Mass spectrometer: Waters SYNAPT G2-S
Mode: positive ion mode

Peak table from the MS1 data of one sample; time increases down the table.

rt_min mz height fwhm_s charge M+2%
2.92 96.972 1.2e2 27 - -
2.93 170.977 2.7e2 24 - -
2.93 413.266 2.0e2 6 - -
2.93 318.788 8.2e1 7 - -
2.97 116.028 2.2e2 6 - -
2.97 197.126 1.5e2 5 - -
2.97 115.966 7.1e1 8 - -
2.97 290.852 7.0e1 8 - -
2.99 301.074 2.2e2 7 - -
2.99 142.960 2.0e2 15 - -
2.99 277.880 1.5e2 11 - -
2.99 176.982 1.5e2 14 - -
2.99 261.901 1.3e2 6 - -
2.99 236.937 1.3e2 12 - -
3.00 92.967 1.9e2 13 - -
3.00 160.964 1.3e2 12 - -
3.00 200.145 1.2e2 15 - -
3.00 262.860 1.1e2 10 - -
3.00 152.055 1.1e2 12 - -
3.01 241.882 4.0e2 12 - -
3.01 114.985 1.8e2 15 - -
3.01 155.974 1.3e2 7 - -
3.01 70.941 1.1e2 12 - -
3.01 262.856 1.1e2 6 - -
3.01 179.065 9.6e1 9 - -
3.03 101.965 3.2e2 8 - -
3.03 130.007 1.5e2 8 - -
3.03 191.931 1.2e2 4 - -
3.03 150.915 1.0e2 7 - -
3.04 413.261 2.2e2 6 - -
3.04 218.928 1.9e2 34 - -
3.04 94.966 1.5e2 12 - -
3.04 94.961 1.3e2 8 - -
3.06 158.975 1.3e2 7 - -
3.06 131.081 1.1e2 11 - -
3.06 162.936 1.1e2 9 - -
3.07 114.965 2.9e2 3 - -
3.07 161.012 2.2e2 22 - -
3.07 279.865 1.3e2 19 - -
3.07 231.895 1.3e2 6 - -
3.07 136.064 1.1e2 8 - -
3.07 208.911 1.0e2 11 - -
3.07 140.960 9.4e1 17 - -
3.09 177.126 1.1e2 9 - -
3.10 127.979 4.6e2 42 - -
3.10 126.971 3.2e2 6 - -
3.10 201.863 1.1e2 12 - -
3.10 193.917 8.1e1 11 - -
3.12 114.968 2.4e2 2 - -
3.12 143.959 2.1e2 12 - -
3.12 210.933 1.7e2 5 - -
3.12 109.968 1.6e2 25 - -
3.12 133.927 1.3e2 11 - -
3.12 101.940 1.0e2 10 - -
3.12 173.928 9.3e1 15 - -
3.13 199.178 1.4e2 6 - -
3.13 240.891 9.0e1 8 - -
3.14 140.965 2.7e2 5 - -
3.14 141.933 2.1e2 5 - -
3.14 156.889 9.9e1 20 - -
3.14 273.869 6.6e1 10 - -
3.18 142.966 3.8e2 15 - -
3.18 296.842 1.1e2 15 - -
3.18 247.893 1.1e2 7 - -
3.18 141.935 1.1e2 7 - -
3.19 140.997 1.1e2 10 - -
3.19 93.974 1.1e2 25 - -
3.19 130.966 1.0e2 6 - -
3.21 184.884 3.2e2 8 - -
3.21 223.905 1.7e2 6 - -
3.21 230.893 1.6e2 7 - -
3.21 269.916 1.6e2 8 - -
3.21 179.925 1.5e2 4 - -
3.21 182.029 1.3e2 11 - -
3.22 213.887 2.7e2 12 - -
3.22 166.958 2.3e2 24 - -
3.22 307.852 8.8e1 7 - -
3.24 104.008 4.4e2 19 - -
3.24 246.863 3.8e2 11 - -
3.24 214.912 2.1e2 11 - -
3.24 197.128 1.2e2 7 - -
3.24 90.977 9.9e1 8 - -
3.24 229.140 9.5e1 8 - -
3.24 152.976 6.8e1 6 - -
3.25 201.886 2.2e2 7 - -
3.25 189.936 2.2e2 11 - -
3.25 429.237 1.6e2 13 - -
3.25 275.878 1.3e2 20 - -
3.25 181.929 1.2e2 6 - -
3.25 162.938 9.9e1 7 - -
3.27 261.906 1.8e2 5 - -
3.27 191.918 1.7e2 5 - -
3.27 138.963 1.5e2 15 - -
3.27 217.105 1.4e2 11 - -
3.27 178.909 1.3e2 12 - -
3.27 138.972 1.3e2 7 - -
3.28 195.911 4.5e2 8 - -
3.28 136.922 2.6e2 5 - -
3.28 161.095 1.9e2 10 - -
3.28 254.892 1.1e2 6 - -
3.28 285.879 8.6e1 6 - -
3.28 392.811 7.6e1 6 - -
3.30 104.009 2.9e2 5 - -
3.30 184.992 2.6e2 6 - -
3.30 218.867 1.8e2 24 - -
3.30 92.966 1.2e2 15 - -
3.31 126.971 3.8e2 9 - -
3.31 183.112 2.8e2 8 - -
3.31 263.864 1.6e2 15 - -
3.31 223.907 1.2e2 10 - -
3.31 279.860 1.2e2 13 - -
3.31 177.128 8.1e1 6 - -
3.33 262.860 1.6e2 14 - -
3.33 152.903 1.2e2 27 - -
3.33 158.974 1.1e2 5 - -
3.33 130.966 9.1e1 8 - -
3.34 139.963 3.4e2 8 - -
3.34 165.912 1.4e2 11 - -
3.34 78.985 9.9e1 13 - -
3.34 242.890 9.1e1 10 - -
3.34 179.064 8.4e1 6 - -
3.38 171.151 2.0e2 8 - -
3.38 86.954 2.0e2 8 - -
3.38 240.885 9.8e1 14 - -
3.39 154.983 1.5e2 16 - -
3.41 99.968 3.2e2 8 - -
3.41 209.981 2.1e2 17 - -
3.41 98.985 1.6e2 3 - -
3.41 86.017 1.2e2 11 - -
3.41 127.957 1.1e2 11 - -
3.42 190.935 3.8e2 8 - -
3.42 114.971 1.9e2 16 - -
3.42 258.882 1.7e2 10 - -
3.42 152.055 1.6e2 18 - -
3.44 151.922 4.1e2 6 - -
3.44 116.975 2.4e2 4 - -
3.44 155.974 2.0e2 6 - -
3.44 141.984 1.9e2 7 - -
3.44 223.903 1.8e2 8 - -
3.44 179.918 1.6e2 13 - -
3.44 251.906 1.0e2 9 - -
3.45 171.147 3.0e2 5 - -
3.45 94.965 2.7e2 7 - -
3.45 192.939 2.4e2 4 - -
3.45 413.263 1.3e2 7 - -
3.45 122.060 9.6e1 20 - -
3.47 219.936 2.6e2 7 - -
3.47 130.007 1.5e2 17 - -
3.47 295.837 9.8e1 8 - -
3.48 241.882 5.0e2 15 - -
3.48 142.965 4.1e2 4 - -
3.48 190.931 2.2e2 7 - -
3.48 126.986 2.1e2 9 - -
3.48 189.936 2.0e2 14 - -
3.50 114.965 3.2e2 7 - -
3.50 149.022 3.2e2 9 - -
3.50 157.082 1.2e2 7 - -
3.51 217.858 1.4e2 13 - -
3.51 103.956 9.3e1 9 - -
3.51 363.785 8.0e1 5 - -
3.53 429.237 2.7e2 11 - -
3.53 181.933 2.5e2 8 - -
3.53 262.855 2.0e2 12 - -
3.53 242.883 1.8e2 4 - -
3.54 158.972 1.6e2 9 - -
3.54 195.928 1.5e2 7 - -
3.54 115.006 1.1e2 9 - -
3.54 177.948 6.5e1 5 - -
3.55 218.927 1.5e2 6 - -
3.55 186.901 1.2e2 12 - -
3.55 307.857 1.2e2 26 - -
3.55 140.960 1.1e2 28 - -
3.55 282.859 1.0e2 15 - -
3.59 241.881 3.2e2 24 - -
3.59 135.992 1.8e2 9 - -
3.59 127.957 1.7e2 8 - -
3.59 124.955 1.4e2 12 - -
3.59 125.985 1.1e2 17 - -
3.60 242.887 1.5e2 5 - -
3.60 182.963 1.4e2 18 - -
3.62 158.960 1.8e2 12 - -
3.62 118.086 1.8e2 36 - -
3.62 152.903 1.4e2 5 - -
3.62 133.927 1.1e2 27 - -
3.62 348.069 8.4e1 12 - -
3.63 258.885 3.0e2 4 - -
3.63 166.959 2.0e2 20 - -
3.63 278.835 1.2e2 4 - -
3.63 113.939 7.2e1 7 - -
3.65 156.041 2.0e2 11 - -
3.65 189.940 1.9e2 4 - -
3.65 179.063 1.4e2 9 - -
3.65 177.127 9.1e1 12 - -
3.66 110.009 9.5e1 12 - -
3.66 217.855 8.9e1 12 - -
3.68 268.910 3.5e2 11 - -
3.68 279.865 1.5e2 11 - -
3.68 144.979 1.2e2 7 - -
3.68 295.834 1.1e2 14 - -
3.68 140.067 6.9e1 10 - -
3.69 193.906 2.0e2 14 - -
3.69 255.880 1.5e2 4 - -
3.69 240.887 1.3e2 7 - -
3.69 277.882 1.2e2 5 - -
3.70 161.095 2.3e2 12 - -
3.70 138.988 2.3e2 6 - -
3.70 134.942 2.2e2 33 - -
3.70 163.039 1.7e2 7 - -
3.70 177.958 1.7e2 12 - -
3.70 103.956 1.2e2 11 - -
3.70 156.891 9.5e1 10 - -
3.70 183.920 8.2e1 9 - -
3.72 136.921 1.8e2 13 - -
3.72 93.975 1.0e2 13 - -
3.72 131.079 7.6e1 12 - -
3.73 302.820 1.5e2 11 - -
3.73 429.242 1.2e2 7 - -
3.74 246.860 3.7e2 8 - -
3.74 139.963 3.0e2 14 - -
3.74 301.074 2.7e2 9 - -
3.74 218.867 2.0e2 9 - -
3.74 413.265 1.4e2 12 - -
3.74 176.981 1.3e2 8 - -
3.74 207.985 1.2e2 11 - -
3.76 183.112 3.3e2 7 - -
3.76 142.960 2.6e2 17 - -
3.76 201.866 1.4e2 14 - -
3.76 132.003 1.1e2 7 - -
3.76 127.955 1.0e2 7 - -
3.80 104.008 4.4e2 5 - -
3.80 131.930 2.3e2 8 - -
3.80 194.937 2.1e2 5 - -
3.81 151.922 3.3e2 7 - -
3.81 210.931 1.2e2 20 - -
3.82 214.916 3.2e2 27 - -
3.82 258.882 2.9e2 19 - -
3.84 191.940 4.1e2 16 - -
3.84 258.886 2.1e2 8 - -
3.85 279.862 1.7e2 14 - -
3.85 153.912 1.4e2 3 - -
3.85 141.936 1.3e2 10 - -
3.85 115.967 1.1e2 8 - -
3.86 197.128 2.7e2 11 - -
3.86 155.974 1.9e2 16 - -
3.86 190.938 1.7e2 5 - -
3.86 158.961 1.6e2 5 - -
3.86 186.899 1.5e2 6 - -
3.86 170.097 1.2e2 6 - -
3.86 94.961 1.2e2 5 - -
3.86 208.911 7.4e1 7 - -
3.87 230.890 2.7e2 7 - -
3.87 217.103 2.3e2 10 - -
3.87 190.932 2.3e2 6 - -
3.87 134.942 2.0e2 11 - -
3.87 218.865 1.6e2 8 - -
3.87 247.888 9.3e1 5 - -
3.88 176.982 1.6e2 15 - -
3.88 229.140 1.6e2 8 - -
3.88 138.965 1.3e2 15 - -
3.88 125.972 9.7e1 8 - -
3.90 209.929 1.4e2 4 - -
3.90 191.917 1.1e2 13 - -
3.90 236.938 9.2e1 6 - -
3.90 160.963 8.1e1 5 - -
3.91 213.886 2.4e2 5 - -
3.91 260.936 1.4e2 14 - -
3.91 86.953 1.4e2 6 - -
3.91 173.929 1.2e2 14 - -
3.91 140.067 1.0e2 8 - -
3.91 124.969 8.6e1 13 - -
3.92 136.931 5.5e2 6 - -
3.92 98.972 1.8e2 28 - -
3.92 143.956 1.4e2 10 - -
3.94 126.971 3.5e2 8 - -
3.94 141.983 3.4e2 14 - -
3.94 182.961 3.3e2 10 - -
3.94 219.935 1.7e2 18 - -
3.94 145.955 1.5e2 10 - -
3.94 189.936 1.4e2 4 - -
3.94 150.914 1.0e2 9 - -
3.95 194.117 4.2e2 28 - -
3.95 104.009 4.0e2 3 - -
3.95 231.891 1.3e2 11 - -
3.95 194.935 1.1e2 6 - -
3.97 241.884 3.8e2 7 - -
3.97 191.142 1.7e2 13 - -
3.98 184.884 2.8e2 30 - -
3.98 125.985 2.5e2 13 - -
3.98 184.993 1.7e2 10 - -
3.98 70.941 1.0e2 17 - -
4.02 268.907 2.7e2 13 - -
4.02 154.967 1.3e2 11 - -
4.02 183.963 1.1e2 8 - -
4.02 89.940 1.1e2 6 - -
4.02 179.926 9.9e1 5 - -
4.02 154.981 9.1e1 22 - -
4.03 96.971 1.2e2 6 - -
4.03 219.898 9.7e1 15 - -
4.03 110.009 9.4e1 8 - -
4.05 307.857 1.7e2 7 - -
4.06 140.958 1.7e2 14 - -
4.06 98.984 1.7e2 16 - -
4.06 201.863 1.6e2 6 - -
4.06 130.007 1.6e2 10 - -
4.06 181.108 1.5e2 4 - -
4.06 413.268 1.4e2 13 - -
4.06 165.912 1.0e2 10 - -
4.06 190.944 7.0e1 11 - -
4.07 170.977 2.8e2 15 - -
4.07 301.074 2.0e2 17 - -
4.07 127.955 1.5e2 20 - -
4.07 152.056 1.5e2 16 - -
4.07 114.984 1.2e2 20 - -
4.10 181.932 3.9e2 4 - -
4.10 140.996 1.9e2 8 - -
4.10 103.955 1.6e2 17 - -
4.11 190.935 3.2e2 6 - -
4.11 178.910 1.1e2 5 - -
4.11 105.034 9.6e1 8 - -
4.11 118.921 7.4e1 8 - -
4.13 213.887 2.9e2 4 - -
4.13 131.950 2.8e2 3 - -
4.13 114.967 2.4e2 35 - -
4.13 209.980 1.8e2 5 - -
4.13 200.144 1.5e2 11 - -
4.13 624.636 1.2e2 11 - -
4.13 55.934 1.1e2 9 - -
4.13 296.900 1.1e2 7 - -
4.13 357.839 1.1e2 7 - -
4.14 246.861 3.8e2 21 - -
4.14 201.886 2.2e2 5 - -
4.14 138.971 1.8e2 6 - -
4.15 137.964 3.8e2 5 - -
4.15 143.959 2.0e2 15 - -
4.15 208.942 1.2e2 6 - -
4.15 154.989 8.9e1 4 - -
4.17 128.985 1.2e2 6 - -
4.17 115.005 6.3e1 9 - -
4.18 191.938 4.0e2 7 - -
4.18 102.013 3.6e2 5 - -
4.18 258.885 2.9e2 18 - -
4.18 145.035 1.4e2 8 - -
4.18 167.916 1.3e2 5 - -
4.18 201.865 9.8e1 9 - -
4.21 125.986 3.8e2 6 - -
4.21 98.969 1.6e2 12 - -
4.21 179.927 1.4e2 19 - -
4.23 230.889 5.7e2 8 - -
4.23 218.926 2.5e2 9 - -
4.23 170.978 2.2e2 12 - -
4.23 93.974 1.9e2 8 - -
4.23 138.967 1.6e2 7 - -
4.23 140.967 1.4e2 9 - -
4.23 133.066 1.4e2 6 - -
4.23 152.979 1.3e2 7 - -
4.23 114.963 1.0e2 9 - -
4.23 150.917 9.5e1 6 - -
4.23 126.986 2.1e2 11 - -
4.23 158.001 1.9e2 9 - -
4.23 194.937 1.7e2 9 - -
4.23 153.910 1.6e2 16 - -
4.23 140.993 1.5e2 6 - -
4.23 92.966 1.4e2 23 - -
4.23 89.939 1.4e2 9 - -
4.23 132.003 9.1e1 8 - -
4.24 191.143 2.6e2 4 - -
4.24 122.059 2.2e2 7 - -
4.24 187.126 1.8e2 6 - -
4.24 112.971 1.5e2 4 - -
4.25 222.957 2.0e2 11 - -
4.25 95.975 1.9e2 9 - -
4.25 413.265 1.4e2 6 - -
4.26 209.980 1.7e2 12 - -
4.26 135.992 1.3e2 5 - -
4.26 96.971 1.3e2 2 - -
4.26 115.979 1.1e2 6 - -
4.27 240.892 1.4e2 4 - -
4.27 117.935 8.6e1 5 - -
4.29 137.962 1.9e2 2 - -
4.29 166.959 1.6e2 16 - -
4.30 192.948 4.1e2 4 - -
4.30 142.963 2.9e2 6 - -
4.30 157.082 2.4e2 2 - -
4.30 247.894 1.3e2 6 - -
4.30 193.905 2.1e2 13 - -
4.30 214.913 1.6e2 4 - -
4.31 217.104 4.5e2 8 - -
4.31 262.856 2.4e2 8 - -
4.31 218.865 2.2e2 10 - -
4.31 348.067 1.3e2 2 - -
4.32 98.971 2.3e2 8 - -
4.32 118.086 2.0e2 13 - -
4.32 184.993 1.8e2 7 - -
4.32 167.917 1.7e2 10 - -
4.32 178.121 1.7e2 11 - -
4.32 307.860 1.5e2 5 - -
4.32 70.942 1.3e2 10 - -
4.33 161.011 1.7e2 7 - -
4.33 154.982 1.5e2 7 - -
4.33 114.963 2.5e2 3 - -
